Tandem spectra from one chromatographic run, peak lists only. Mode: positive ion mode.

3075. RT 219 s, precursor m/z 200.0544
91.057[10.8]
98.978[4.1]
118.069[51.9]
119.076[70.2]
137.018[2.2]
154.048[100.0]

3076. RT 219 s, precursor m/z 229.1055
56.966[2.2]
65.040[2.2]
74.939[2.2]
84.047[2.2]
91.056[15.4]
92.064[2.2]
98.976[5.5]
102.048[2.2]
115.962[2.2]
117.064[4.4]
118.068[40.1]
119.076[76.3]
130.055[2.2]
137.020[3.3]
141.016[2.2]
142.066[3.3]
147.001[2.2]
154.048[100.0]
159.095[2.2]
183.095[43.7]
184.104[2.2]
229.105[3.3]

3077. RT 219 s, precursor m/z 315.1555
56.967[25.0]
75.967[25.0]
98.976[25.0]
110.073[25.0]
122.075[100.0]
134.040[25.0]
136.064[25.0]
137.053[25.0]
183.103[25.0]
200.029[21.4]
200.905[21.4]
201.090[21.4]
203.232[21.4]
207.807[21.4]
207.919[21.4]
208.075[25.0]
210.013[21.4]
210.859[21.4]
212.108[21.4]
214.096[21.4]
216.176[21.4]
217.196[21.4]
229.079[25.0]
256.977[25.0]
261.719[25.0]
269.112[25.0]
287.338[25.0]
303.329[50.0]

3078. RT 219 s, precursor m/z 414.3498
54.915[20.0]
84.082[100.0]
85.102[20.0]
125.095[20.0]
129.106[60.0]
130.092[80.0]
139.090[20.0]
147.114[100.0]
150.960[20.0]
154.048[20.0]
154.857[20.0]
170.075[20.0]
174.109[20.0]
180.811[20.0]
183.156[20.0]
186.118[20.0]
204.141[40.0]
220.132[20.0]
240.245[20.0]
252.130[20.0]
308.272[20.0]
319.056[40.0]
343.959[20.0]
357.293[20.0]
370.128[20.0]
396.181[20.0]
397.012[40.0]
402.198[20.0]

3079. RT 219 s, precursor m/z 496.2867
67.058[4.9]
88.044[4.9]
95.089[4.9]
97.867[4.9]
104.108[9.7]
111.118[4.9]
121.105[4.9]
123.125[4.9]
125.101[4.9]
219.212[9.7]
237.218[9.7]
261.094[4.9]
311.260[100.0]
324.261[9.7]
332.279[4.2]
347.010[4.9]
347.838[4.2]
347.990[4.2]
349.205[4.2]
355.992[4.9]
358.904[4.2]
360.917[4.2]
363.102[4.2]
367.246[4.9]
414.357[9.7]
475.111[4.9]
479.096[4.9]
496.280[9.7]

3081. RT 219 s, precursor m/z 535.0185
64.032[11.1]
88.040[33.3]
95.084[11.1]
155.011[11.1]
175.184[11.1]
201.060[11.1]
251.976[11.1]
339.299[11.1]
340.296[11.1]
341.316[70.4]
352.891[11.1]
354.308[22.2]
354.948[11.1]
384.957[60.3]
402.951[11.1]
410.012[11.1]
414.978[11.1]
421.286[22.2]
430.194[22.2]
444.981[33.3]
446.833[11.1]
448.191[11.1]
457.231[11.1]
463.001[11.1]
466.919[11.1]
467.043[11.1]
472.988[11.1]
475.001[100.0]

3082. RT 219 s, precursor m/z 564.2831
52.921[33.3]
133.095[33.3]
277.075[33.3]
330.118[33.3]
360.015[28.6]
361.227[28.6]
361.355[33.3]
371.359[28.6]
374.942[28.6]
380.970[33.3]
382.178[28.6]
384.946[66.7]
402.937[33.3]
430.223[28.6]
430.436[28.6]
431.699[28.6]
432.696[28.6]
443.988[33.3]
459.240[100.0]
474.992[66.7]
477.264[33.3]
498.524[33.3]
500.481[33.3]
514.216[33.3]
519.250[33.3]
534.278[100.0]
535.012[33.3]
557.494[33.3]

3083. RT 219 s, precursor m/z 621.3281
80.098[14.5]
121.999[14.5]
127.102[14.5]
129.058[14.5]
133.149[14.5]
143.910[14.5]
155.018[14.5]
169.076[14.5]
212.037[14.5]
231.861[14.5]
261.049[14.5]
265.784[14.5]
266.784[14.5]
269.232[14.5]
282.732[14.5]
283.032[100.0]
298.141[14.5]
317.073[14.5]
339.048[14.5]
339.307[29.1]
353.055[14.5]
357.001[14.5]
361.294[58.2]
378.423[14.5]
435.730[14.5]
459.228[14.5]
520.010[14.5]
527.036[14.5]

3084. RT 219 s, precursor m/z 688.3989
40.961[20.0]
41.926[20.0]
99.886[20.0]
103.041[20.0]
124.955[20.0]
169.083[20.0]
172.175[20.0]
197.768[20.0]
203.162[20.0]
243.149[20.0]
250.112[20.0]
260.191[20.0]
271.140[20.0]
283.023[20.0]
287.149[60.0]
300.088[20.0]
314.190[20.0]
315.931[20.0]
319.945[20.0]
331.194[20.0]
358.188[100.0]
361.296[40.0]
362.660[20.0]
391.751[20.0]
402.243[20.0]
404.337[20.0]
429.236[100.0]
621.336[40.0]

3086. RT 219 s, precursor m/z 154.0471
65.043[2.9]
75.026[2.2]
89.042[2.2]
91.056[68.2]
92.064[3.7]
102.049[6.2]
104.052[11.6]
117.064[10.5]
118.069[100.0]
119.078[99.6]
129.052[2.2]
137.020[2.9]
154.046[5.6]

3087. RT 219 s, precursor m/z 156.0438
65.040[3.8]
68.052[2.6]
70.958[2.6]
81.049[2.6]
83.063[5.1]
91.057[57.6]
92.063[3.8]
93.046[5.1]
101.044[5.1]
102.049[5.1]
104.055[6.4]
106.049[2.6]
110.075[15.6]
117.061[16.0]
118.068[100.0]
119.076[73.0]
127.010[2.6]
129.049[2.6]

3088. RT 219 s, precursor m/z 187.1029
44.011[11.2]
56.965[100.0]
66.967[13.1]
81.044[39.4]
83.087[26.2]
85.034[13.1]
88.024[13.1]
91.059[13.1]
95.058[13.1]
101.001[13.1]
104.055[26.2]
110.075[13.1]
113.002[13.1]
117.065[13.1]
118.072[39.4]
119.076[39.4]
129.030[13.1]
135.151[11.2]
136.156[11.2]
138.983[13.1]
139.816[11.2]
140.856[11.2]
142.030[13.1]
143.918[11.2]
145.077[11.2]
145.852[11.2]
148.911[11.2]
170.073[13.1]

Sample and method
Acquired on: ABI Sciex 6600 TripleTOF
Run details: run type: pooled QC; chromatography: Reversed phase; ACQUITY UPLC BEH Amide (100 x 2.1mm,1.7um); sample source: MCF-7 cell; material: Breast cancer cells; treatment: quality control
Study: Untargeted metabolomic profile in control and YEATS4 knockdown MCF-7 cells
